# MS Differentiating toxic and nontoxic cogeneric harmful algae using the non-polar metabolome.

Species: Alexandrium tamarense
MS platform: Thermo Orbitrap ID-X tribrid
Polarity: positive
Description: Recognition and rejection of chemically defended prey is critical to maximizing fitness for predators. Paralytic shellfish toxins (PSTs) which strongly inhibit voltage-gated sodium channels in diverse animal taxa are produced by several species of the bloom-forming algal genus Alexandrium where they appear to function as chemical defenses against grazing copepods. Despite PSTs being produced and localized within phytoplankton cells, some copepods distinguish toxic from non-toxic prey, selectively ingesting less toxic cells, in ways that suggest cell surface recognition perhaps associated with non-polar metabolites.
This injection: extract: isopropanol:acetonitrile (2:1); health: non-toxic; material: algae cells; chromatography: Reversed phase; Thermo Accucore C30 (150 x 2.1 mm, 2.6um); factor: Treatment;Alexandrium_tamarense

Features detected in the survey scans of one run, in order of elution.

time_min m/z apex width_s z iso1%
3.58 822.285 9.7e5 3 - -
3.58 809.038 8.2e5 4 - -
3.58 858.573 7.9e5 4 - -
3.58 872.625 5.1e5 4 - -
3.59 173.449 2.4e6 3 - -
3.59 1674.236 2.0e6 2 1 158
3.59 808.049 1.4e6 3 - -
3.59 1099.638 8.2e5 4 - -
3.59 203.781 6.1e5 4 - -
3.59 1784.094 6.0e5 5 - -
3.59 203.780 5.8e5 4 - -
3.59 827.545 4.4e5 4 - -
3.60 490.447 2.1e6 4 1 27
3.60 173.448 1.9e6 6 - -
3.60 736.594 7.2e5 7 - -
3.61 883.533 1.4e6 3 1 47
3.61 807.575 1.3e6 4 - -
3.62 654.509 1.9e6 4 - -
3.62 905.515 1.2e6 3 - -
3.62 813.609 7.1e5 6 - -
3.62 1851.219 3.1e5 4 - -
3.63 631.433 1.4e6 5 1 47
3.63 908.561 5.7e5 3 - -
3.63 889.576 9.8e5 6 - -
3.63 563.467 7.4e5 3 - -
3.64 774.549 2.5e6 4 1 44
3.64 576.466 2.0e6 4 1 31
3.64 939.512 8.3e5 3 1 53
3.64 553.390 6.8e5 3 1 36
3.64 371.316 6.7e5 10 - -
3.64 872.604 6.3e5 3 - -
3.64 937.590 5.7e5 2 - -
3.65 698.499 1.7e6 3 1 42
3.65 1495.085 1.6e6 3 1 97
3.65 618.513 1.1e6 3 1 39
3.65 907.558 1.0e6 5 - -
3.65 907.608 8.3e5 3 1 62
3.65 936.587 4.5e5 3 - -
3.65 1232.736 4.0e5 4 - -
3.65 912.652 3.6e5 2 - -
3.65 953.619 3.4e5 3 - -
3.65 624.462 2.8e5 10 - -
3.65 604.461 2.7e5 4 - -
3.66 726.531 1.2e6 4 1 41
3.66 795.573 1.1e6 4 1 41
3.66 886.571 3.2e5 3 - -
3.67 657.449 2.7e6 3 1 54
3.67 851.599 9.7e5 6 1 62
3.67 635.467 3.9e5 4 1 30
3.67 673.423 3.3e5 2 - -
3.67 338.342 3.3e5 8 - -
3.67 1037.621 2.9e5 4 - -
3.68 800.604 1.9e6 2 - -
3.68 849.583 1.4e6 5 1 41
3.68 768.577 8.7e5 4 - -
3.68 1315.909 6.2e5 3 1 71
3.68 940.687 5.9e5 6 1 62
3.68 692.525 5.9e5 4 1 36
3.68 892.594 5.7e5 3 1 35
3.68 423.431 5.2e5 13 - -
3.68 669.449 4.9e5 4 1 53
3.68 1004.575 4.5e5 4 1 43
3.68 782.593 4.0e5 3 - -
3.69 664.494 2.1e6 4 1 55
3.69 740.604 3.6e5 4 - -
3.70 411.431 5.2e5 4 1 20
3.70 828.635 4.0e5 3 1 62
3.70 512.504 3.4e5 6 - -
3.70 1002.578 3.4e5 3 1 38
3.70 956.630 2.8e5 3 1 83
3.70 431.384 2.7e5 10 - -
3.70 866.610 2.7e5 4 - -
3.71 478.389 9.7e5 7 - -
3.71 692.567 9.1e5 3 1 38
3.71 405.213 8.6e5 10 1 31
3.71 492.405 5.9e5 8 1 30
3.71 416.373 5.0e5 9 1 29
3.71 836.555 4.7e5 3 1 44
3.71 641.456 4.2e5 4 1 47
3.71 640.588 3.8e5 4 1 48
3.71 749.437 3.2e5 5 1 51
3.71 331.227 3.1e5 4 1 27
3.71 865.615 3.0e5 4 1 43
3.71 385.274 3.0e5 4 1 39
3.72 1339.908 2.0e6 3 1 84
3.72 703.505 1.9e6 6 1 38
3.72 659.467 1.1e6 4 1 42
3.72 697.423 1.1e6 6 1 46
3.72 436.342 1.1e6 8 - -
3.72 858.645 5.9e5 9 - -
3.72 760.588 4.6e5 4 - -
3.72 392.288 4.0e5 11 - -
3.72 746.572 3.2e5 4 1 50
3.72 720.501 3.0e5 3 - -
3.72 718.541 2.9e5 4 1 37
3.73 688.491 3.6e5 5 1 51
3.73 825.583 3.1e5 6 - -
3.74 1149.654 1.9e6 4 1 67
3.74 798.588 1.7e6 7 1 64
3.74 924.692 9.9e5 7 1 67
3.74 812.544 5.0e5 4 1 61
3.74 766.547 1.4e6 5 1 46
3.74 821.588 9.4e5 5 - -
3.74 771.502 7.6e5 4 1 45
3.74 437.345 3.2e5 9 - -
3.74 479.392 2.8e5 8 - -
3.76 792.563 2.8e6 5 1 49
3.76 838.619 1.8e6 4 1 70
3.76 797.518 1.5e6 3 1 53
3.76 717.526 7.2e5 4 1 42
3.76 866.650 5.7e5 3 1 56
3.76 413.266 4.5e5 9 - -
3.76 1291.909 4.5e5 2 1 73
3.76 820.593 3.4e5 3 - -
3.76 1044.668 3.3e5 4 1 60
3.76 1018.734 3.0e5 6 - -
3.77 391.284 1.2e6 3 - -
3.77 655.505 5.6e5 2 - -
3.77 892.630 4.7e5 4 1 78
3.77 627.460 3.1e5 3 - -
3.78 937.586 6.2e5 2 1 66
3.78 636.520 5.7e5 3 1 39
3.78 922.677 4.1e5 3 - -
3.78 838.559 4.0e5 4 1 49
3.78 606.531 3.2e5 2 - -
3.79 788.604 1.2e6 3 1 72
3.79 611.467 1.1e6 4 1 35
3.79 1075.639 1.0e6 2 1 75
3.79 834.564 8.1e5 2 1 30
3.79 842.651 6.5e5 2 1 58
3.79 907.558 4.6e5 4 1 57
3.79 903.592 4.2e5 2 1 53
3.79 173.448 3.7e5 2 - -
3.79 593.457 3.5e5 2 - -
3.81 576.462 2.2e6 5 - -
3.82 670.508 7.3e5 4 - -
3.82 1853.254 6.5e5 2 1 96
3.83 692.531 1.6e6 5 - -
3.83 687.534 1.5e6 4 - -
3.83 1625.191 6.1e5 4 - -
3.84 807.083 2.0e6 6 - -
3.84 794.202 1.8e6 6 - -
3.84 795.191 1.0e6 6 - -
3.84 200.276 6.6e5 6 - -
3.84 1611.692 5.3e5 5 2 230
3.85 173.448 2.7e6 5 - -
3.85 808.098 1.1e6 6 - -
3.85 738.528 9.1e5 5 - -
3.85 1500.168 6.6e5 2 - -
3.85 693.534 6.2e5 3 - -
3.86 812.598 7.9e5 8 - -
3.87 1622.182 2.3e6 6 1 145
3.87 1609.185 1.9e6 4 1 86
3.88 1481.069 2.6e6 3 1 82
3.88 396.420 2.4e6 4 1 33
3.88 928.636 1.2e6 3 - -
3.89 661.483 1.8e6 4 - -
3.89 764.544 1.6e6 4 1 58
3.89 824.592 1.6e6 8 - -
3.89 446.420 1.3e6 3 - -
3.89 333.243 7.0e5 3 - -
3.89 831.571 5.5e5 2 - -
3.90 840.635 1.1e6 4 - -
3.90 718.546 6.8e5 3 - -
3.90 643.472 6.6e5 3 - -
3.90 783.597 4.6e5 2 - -
3.91 1483.061 1.7e6 2 1 80
3.91 728.567 1.3e6 4 1 52
3.92 745.502 2.5e6 4 1 42
3.92 768.578 2.2e6 3 1 39
3.92 690.509 1.6e6 5 1 50
3.92 726.531 1.4e6 3 1 37
3.92 790.560 8.4e5 4 1 44
3.92 939.512 4.8e5 4 1 93
3.92 699.439 4.5e5 3 - -
3.92 789.466 3.1e5 3 - -
3.93 768.562 1.6e6 5 - -
3.93 767.484 1.3e6 3 1 57
3.93 726.588 1.0e6 4 1 45
3.93 832.606 3.3e5 3 - -
3.94 1579.067 1.0e6 3 1 100
3.95 705.520 7.2e5 4 1 60
3.95 588.499 5.3e5 3 - -
3.95 773.518 3.9e5 4 1 78
3.95 937.569 3.8e5 4 - -
3.95 1626.128 3.1e5 3 1 114
3.95 922.677 2.9e5 4 - -
3.96 862.604 2.3e6 4 1 50
3.96 1651.111 1.8e6 4 1 125
3.96 861.510 6.5e5 5 - -
3.96 618.476 6.3e5 4 - -
3.96 816.635 4.6e5 3 - -
3.96 918.667 3.6e5 4 - -
3.97 987.601 1.3e6 4 1 64
3.97 802.583 8.6e5 2 1 63
3.97 1656.067 5.9e5 4 1 117
3.97 844.593 4.2e5 3 1 47
3.97 516.462 1.5e6 4 1 40
3.97 772.573 1.2e6 4 1 37
3.97 471.404 1.1e6 3 1 28
3.97 488.431 9.0e5 4 1 38
3.97 924.692 7.5e5 4 1 73
3.97 953.564 6.2e5 5 1 87
3.97 872.604 5.7e5 6 1 67
3.97 1004.719 4.8e5 3 1 54
3.97 558.509 4.3e5 3 - -
3.97 904.651 4.3e5 4 1 48
3.97 644.492 3.7e5 4 1 45
3.98 562.504 5.2e5 4 1 45
3.98 895.844 4.2e5 2 1 56
3.98 862.513 3.3e5 4 - -
3.98 734.557 3.2e5 4 1 53
3.99 522.597 5.6e5 3 1 49
3.99 774.549 5.6e5 4 1 44
3.99 483.500 4.6e5 3 - -
3.99 1241.985 3.6e5 3 1 85
3.99 762.781 3.1e5 4 1 75
4.00 469.484 1.7e6 5 1 35
4.00 936.991 8.2e5 3 1 67
4.00 794.578 6.4e5 5 1 40
4.01 786.588 2.3e6 5 1 57
4.01 860.588 1.5e6 4 1 58
4.01 815.724 1.4e6 6 1 54
4.01 498.536 1.2e6 4 1 35
4.01 941.527 6.5e5 4 1 70
4.01 871.868 5.7e5 4 1 68
4.01 682.541 4.4e5 8 1 57
4.01 1036.910 3.3e5 3 - -
4.01 1061.922 3.0e5 2 1 65
4.01 540.583 2.9e5 3 1 42
4.02 447.428 2.0e6 4 1 28
4.02 1007.873 1.2e6 4 1 74
4.02 659.465 6.9e5 6 1 45
4.02 985.891 6.8e5 4 1 55
4.02 561.451 5.7e5 4 1 42
4.02 543.441 4.8e5 3 1 29
4.02 1640.142 4.3e5 3 1 89
4.02 951.584 3.4e5 4 1 60
4.02 808.570 2.9e5 4 1 55
4.02 1057.888 2.7e5 4 1 86
4.03 633.449 1.2e6 4 1 35
4.03 1143.877 8.0e5 4 1 74
4.03 606.509 7.1e5 6 - -
4.03 656.525 5.2e5 6 1 43
4.03 1193.893 3.4e5 3 1 77
4.03 173.449 3.0e5 7 - -
4.04 845.586 1.3e6 5 1 49
4.04 842.650 1.3e6 4 1 54
4.04 822.586 6.6e5 7 - -
4.04 1646.200 4.2e5 3 1 78
4.05 760.557 9.5e5 7 1 48
4.05 754.583 6.7e5 4 1 43
4.06 749.518 2.4e6 4 1 47
4.06 675.534 2.3e6 4 1 38
4.06 658.508 1.9e6 4 1 41
4.06 852.635 9.6e5 3 1 49
4.06 867.568 4.7e5 6 1 35
4.06 808.651 3.7e5 4 1 39
4.07 913.586 2.0e6 4 1 57
4.07 772.594 4.7e5 5 - -
4.08 1222.849 5.8e5 3 1 69
4.08 1194.818 9.8e5 4 1 104
4.08 752.604 8.2e5 4 1 53
4.09 604.494 6.2e5 5 1 41
4.10 448.451 5.8e5 4 1 34
4.10 817.511 4.3e5 4 1 40
4.10 911.517 2.8e5 3 1 66
4.11 694.496 5.5e5 4 1 38
4.12 701.550 1.3e6 4 1 45
4.12 684.523 6.0e5 4 1 53
4.12 708.511 5.6e5 4 1 45
4.12 451.462 4.9e5 4 1 31
4.12 538.567 3.7e5 4 1 31
4.13 731.536 8.0e5 6 1 45
4.13 725.454 6.8e5 4 1 34
4.13 405.213 6.0e5 51 - -
4.13 1395.971 4.7e5 4 1 91
4.13 687.498 4.4e5 4 1 63
4.14 680.525 2.3e6 4 1 48
4.14 780.562 1.6e6 3 1 42
4.14 794.578 7.2e5 8 - -
4.14 799.533 2.8e5 4 - -
4.15 708.556 7.3e5 4 1 49
4.15 949.568 5.4e5 4 1 64
4.16 838.571 6.0e5 5 1 58
4.17 814.619 2.5e6 6 1 52
4.17 800.528 1.7e6 4 1 50
4.17 778.547 9.1e5 5 1 48
4.17 658.541 7.6e5 4 - -
4.18 764.523 3.1e5 6 1 52
4.19 790.538 1.9e6 5 1 51
4.19 764.625 5.2e5 4 - -
4.19 602.514 3.6e5 7 1 39
4.20 413.266 5.4e5 15 1 32
4.20 1000.724 3.5e5 4 1 67
4.20 958.677 3.3e5 4 1 80
4.20 930.645 3.0e5 4 1 69
4.20 425.447 2.4e6 4 1 30
4.20 826.619 1.5e6 5 1 57
4.20 512.551 1.2e6 5 1 32
4.20 526.567 7.8e5 4 1 30
4.20 633.449 3.7e5 4 1 37
4.21 628.494 6.4e5 6 1 43
4.21 602.478 3.2e5 6 1 39
4.22 764.544 1.5e6 4 1 42
4.22 788.565 8.8e5 4 1 51
4.22 748.572 3.3e5 4 1 58
4.23 635.465 1.2e6 7 1 49
4.24 786.624 1.6e6 4 1 52
4.24 659.544 3.3e5 9 - -
4.25 1297.955 3.3e5 4 1 97
4.25 790.641 2.6e5 4 1 42
4.26 609.449 9.2e5 6 1 41
4.26 518.478 6.9e5 4 1 31
4.27 802.619 5.1e5 4 1 64
4.27 753.468 4.8e5 5 1 62
4.27 1271.940 4.1e5 5 1 106
4.28 663.499 1.2e6 4 1 54
4.28 701.454 1.2e6 6 1 42
4.28 335.258 7.2e5 4 1 26
4.28 645.488 5.4e5 4 1 47
4.28 632.525 4.8e5 6 1 54
4.28 750.603 3.3e5 4 1 45
4.29 1347.971 1.9e6 4 1 89
4.29 707.536 1.6e6 6 1 34
4.29 798.609 1.3e6 4 1 43
4.29 1438.024 5.0e5 4 1 88
4.29 764.619 4.0e5 5 1 59
4.29 591.498 3.3e5 4 1 26
4.30 690.507 7.2e5 6 1 42
4.30 794.651 6.0e5 4 1 70
4.30 970.683 3.8e5 5 1 66
4.30 924.692 3.0e5 6 1 53
4.31 768.635 9.1e5 4 1 51
4.31 810.573 4.6e5 4 1 52
4.33 668.619 8.1e5 5 1 32
4.33 694.505 5.5e5 4 - -
4.33 716.487 3.2e5 3 1 41
4.34 716.523 9.2e5 6 1 53
4.35 704.604 2.6e5 5 1 53
4.36 828.635 1.9e6 5 1 56
4.36 493.408 2.8e5 31 - -
4.37 837.553 6.8e5 4 - -
4.37 706.540 3.1e5 3 - -
4.37 778.619 3.1e5 5 1 33
4.38 718.541 5.9e5 4 1 51
4.38 562.483 2.9e5 10 - -
4.38 439.462 2.8e5 4 1 23
4.39 1448.003 2.2e6 4 1 102
4.39 935.553 9.7e5 4 1 60
4.39 800.619 8.7e5 4 1 52
4.39 803.483 6.6e5 4 1 57
4.39 786.603 4.2e5 4 1 50
4.39 677.583 3.6e5 4 - -
4.39 919.558 3.5e5 6 1 55
4.39 583.415 2.7e5 4 1 40
4.40 715.566 2.1e6 5 1 47
4.40 751.470 1.8e6 6 1 50
4.40 713.514 1.8e6 4 1 52
4.40 385.274 1.4e6 4 1 34
4.40 698.539 8.6e5 4 1 53
4.40 695.503 7.5e5 3 1 39
4.40 814.635 7.2e5 5 1 57
4.40 706.541 4.2e5 8 - -
4.40 838.556 3.1e5 5 - -
4.40 774.548 2.7e5 5 - -
4.40 361.222 2.7e5 5 1 26
4.40 674.536 2.6e5 4 1 41
4.40 871.471 2.6e5 4 1 64
4.41 894.682 2.5e6 4 1 58
4.41 573.507 8.4e5 2 - -
4.41 771.567 4.0e5 4 - -
4.41 879.563 4.0e5 4 1 47
4.41 509.504 3.1e5 3 - -
4.41 960.692 2.7e5 5 1 58
4.42 563.467 1.5e6 6 - -
4.42 1297.955 1.4e6 5 1 88
4.42 592.650 9.6e5 4 1 40
4.42 653.436 4.0e5 4 - -
4.42 844.666 3.8e5 5 1 52
4.42 458.420 2.7e5 15 1 34
4.43 608.525 1.9e6 5 1 34
4.43 335.258 3.2e5 5 - -
4.43 1016.755 2.6e5 4 1 75
4.43 391.284 2.2e6 35 - -
4.43 545.456 1.2e6 4 1 38
4.43 635.572 6.8e5 7 1 46
4.43 965.600 5.7e5 6 1 68
4.43 932.661 4.8e5 6 1 71
4.43 540.535 4.8e5 6 1 31
4.43 691.635 3.5e5 4 1 42
4.43 1002.739 3.5e5 4 1 68
4.43 670.556 2.7e5 4 - -
4.44 569.435 2.2e6 4 1 40
4.44 761.677 2.0e6 5 1 46
4.44 1175.959 7.4e5 4 - -
4.44 677.619 6.1e5 4 1 52
4.44 564.470 6.0e5 6 1 23
4.44 1325.003 6.0e5 4 1 97
4.44 656.540 5.2e5 4 1 60
